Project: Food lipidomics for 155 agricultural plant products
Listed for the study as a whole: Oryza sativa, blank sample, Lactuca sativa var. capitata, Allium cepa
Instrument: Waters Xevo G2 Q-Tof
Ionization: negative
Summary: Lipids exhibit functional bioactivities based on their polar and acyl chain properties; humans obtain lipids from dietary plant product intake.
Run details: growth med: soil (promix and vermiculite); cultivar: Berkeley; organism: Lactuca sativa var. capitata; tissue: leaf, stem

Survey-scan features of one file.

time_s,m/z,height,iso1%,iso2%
457,692.4404,2.3e2,-,-
457,322.7130,3.0e2,-,-
457,938.5294,3.0e2,-,-
457,1524.1556,2.3e2,-,-
458,870.6294,2.5e2,-,-
458,139.0112,1.9e2,-,-
458,673.4796,2.5e2,-,-
458,683.6177,2.3e2,-,-
458,734.4541,1.6e2,-,-
458,694.4533,6.0e2,-,-
458,1446.9731,2.7e2,-,-
459,110.0420,1.8e2,-,-
459,123.0554,1.8e2,-,-
459,199.8041,2.9e2,-,-
459,670.4579,2.2e2,-,-
459,127.0518,1.6e2,-,-
460,197.8062,5.4e2,-,-
460,144.8800,5.0e2,-,-
460,589.5590,1.7e2,-,-
460,1448.9682,2.4e2,-,-
460,794.4277,1.5e2,-,-
460,802.5501,2.1e2,-,-
460,231.9319,1.8e2,-,-
460,139.0031,1.7e2,-,-
461,697.4684,2.8e2,-,-
462,197.8099,5.0e2,-,-
462,199.8036,2.4e2,-,-
462,195.8107,4.0e2,-,-
462,123.0564,1.6e2,-,-
462,672.4605,4.5e2,-,-
462,691.4291,3.0e2,-,-
462,747.5959,2.0e2,-,-
463,1115.8566,1.5e2,-,-
463,969.7751,2.7e2,82,-
463,793.4323,4.1e2,-,-
463,697.4818,3.3e2,-,-
463,952.5339,1.5e2,-,-
464,142.8845,2.1e2,-,-
464,219.8475,1.9e2,-,-
464,769.4299,2.2e2,-,-
464,293.1748,2.2e2,-,-
464,320.7116,2.8e2,-,-
464,124.0551,1.9e2,-,-
465,691.4153,2.3e2,-,-
465,142.8803,1.6e2,-,-
465,672.4797,3.8e2,-,-
465,953.5047,1.9e2,-,-
465,138.0170,1.7e2,-,-
465,691.4443,2.4e2,-,-
465,673.4592,2.2e2,-,-
465,692.4377,2.0e2,-,-
465,134.0350,1.9e2,-,-
466,106.0392,2.3e2,-,-
466,696.4794,4.3e2,-,-
466,123.0537,2.1e2,-,-
466,758.4538,2.5e2,-,-
466,1011.7728,2.3e2,-,-
466,756.4498,2.2e2,-,-
466,699.4900,1.5e2,-,-
467,597.5350,1.6e2,-,-
468,670.4563,2.2e2,-,-
468,124.0507,2.1e2,-,-
468,219.8425,2.0e2,-,-
468,187.9445,2.5e2,-,-
468,952.5212,2.3e2,-,-
468,661.6445,4.4e2,-,-
468,133.0432,2.1e2,-,-
469,958.7733,3.5e2,-,-
469,951.5142,1.6e2,-,-
470,696.4667,5.3e2,-,-
470,160.8432,1.5e2,-,-
470,195.8122,3.4e2,-,-
470,134.0361,2.2e2,-,-
471,535.5368,5.9e2,-,-
472,769.4254,2.3e2,-,-
472,672.4621,3.9e2,-,-
472,144.8806,3.2e2,-,-
472,1011.7793,2.3e2,-,-
472,959.7507,2.3e2,-,-
472,969.7724,6.2e2,-,-
472,938.5342,4.6e2,-,-
473,195.8071,2.5e2,-,-
473,969.7552,6.3e2,-,-
473,148.0477,1.5e2,-,-
474,124.0498,3.5e2,-,-
474,197.8079,4.2e2,-,-
474,692.4418,2.3e2,-,-
474,753.4403,1.9e2,-,-
474,697.4713,4.2e2,-,-
475,144.8840,2.6e2,-,-
475,127.0510,1.7e2,-,-
475,656.6037,6.4e2,-,-
475,1448.9357,2.8e2,-,-
475,137.0077,1.5e2,-,-
475,756.4379,2.8e2,-,-
475,751.6313,2.6e2,-,-
475,1117.8798,4.4e2,-,-
475,697.4845,3.6e2,-,-
475,757.4512,1.9e2,-,-
476,750.6141,4.0e2,-,-
476,673.4792,2.2e2,-,-
476,106.0438,2.2e2,-,-
476,1118.8907,4.3e2,-,-
476,160.8403,1.8e2,-,-
476,988.7860,1.6e2,-,-
476,694.4532,5.8e2,-,-
477,670.4486,2.0e2,-,-
477,139.0051,1.7e2,-,-
477,146.8795,2.9e2,-,-
477,984.7913,2.0e2,-,-
477,148.0505,1.8e2,-,-
477,195.8125,2.6e2,-,-
477,952.5461,1.6e2,-,-
478,120.0552,1.5e2,-,-
478,656.6036,3.5e2,-,-
478,320.7179,3.4e2,-,-
478,694.4582,3.1e2,-,-
478,974.8006,1.8e2,-,-
478,870.6223,1.5e2,-,-
478,961.7581,6.3e2,58,90
478,144.8802,2.5e2,-,-
478,691.4314,4.0e2,-,-
479,197.8044,3.0e2,-,-
479,121.0296,1.6e2,-,-
479,124.0520,3.0e2,-,-
479,231.9291,2.2e2,-,-
479,106.0385,2.1e2,-,-
479,938.5313,3.3e2,-,-
479,199.8083,2.4e2,-,-
479,182.8349,1.7e2,-,-
479,197.8081,3.0e2,-,-
480,697.4894,3.6e2,-,-
480,322.7167,2.5e2,-,-
480,951.5147,4.6e2,-,-
480,962.7684,4.6e2,-,-
480,144.8782,4.6e2,-,-
480,322.7116,2.2e2,-,-
480,769.4325,1.5e2,-,-
480,180.8399,6.2e2,-,-
480,694.4505,5.7e2,-,-
480,1445.9393,1.8e2,-,-
481,973.7923,4.7e2,-,-
481,748.6181,3.4e2,-,-
481,428.6285,1.7e2,-,-
482,952.5169,1.8e2,-,-
482,983.7931,1.5e2,-,-
482,697.4762,4.0e2,-,-
482,195.8104,3.8e2,-,-
482,197.8107,3.0e2,-,-
482,142.8767,2.8e2,-,-
482,127.0517,2.1e2,-,-
482,670.4651,2.4e2,-,-
483,197.8051,4.7e2,-,-
483,983.8106,2.9e2,-,-
483,749.6239,2.5e2,-,-
483,711.6453,1.6e2,-,-
483,144.8830,3.3e2,-,-
483,182.8368,2.5e2,-,-
483,692.4393,1.7e2,-,-
483,871.6155,2.3e2,-,-
483,754.4306,1.6e2,-,-
484,691.4376,2.5e2,-,-
484,485.2770,3.2e2,-,-
484,1133.8860,2.4e2,-,-
484,219.8404,1.6e2,-,-
485,1132.8912,3.5e2,-,-
485,320.7153,3.2e2,-,-
485,769.4338,2.3e2,-,-
485,123.0554,1.8e2,-,-
485,937.5377,2.8e2,-,-
486,137.0075,3.2e2,-,-
486,146.9649,1.8e2,-,-
486,694.4645,3.7e2,-,-
486,938.5322,2.2e2,-,-
486,870.6262,1.5e2,-,-
487,983.7908,2.1e2,-,-
487,106.0394,3.6e2,-,-
487,199.8029,3.1e2,-,-
487,139.0056,1.7e2,-,-
487,485.2873,3.3e2,-,-
487,756.4317,1.7e2,-,-
487,134.0335,1.6e2,-,-
487,219.8457,2.2e2,-,-
487,117.0167,2.0e2,-,-
488,697.4744,3.3e2,47,-
488,485.2748,1.6e2,-,-
488,750.6123,3.5e2,-,-
488,136.0504,2.0e2,-,-
488,731.4341,1.7e2,-,-
488,160.8420,1.5e2,-,-
488,221.8476,2.0e2,-,-
488,756.4534,1.9e2,-,-
489,144.8815,4.0e2,-,-
489,696.4751,5.7e2,-,-
489,758.4559,1.8e2,-,-
489,669.4556,4.6e2,-,-
489,670.4510,3.4e2,-,-
489,673.4722,2.5e2,-,-
490,694.4496,4.5e2,-,-
490,197.8074,3.2e2,-,-
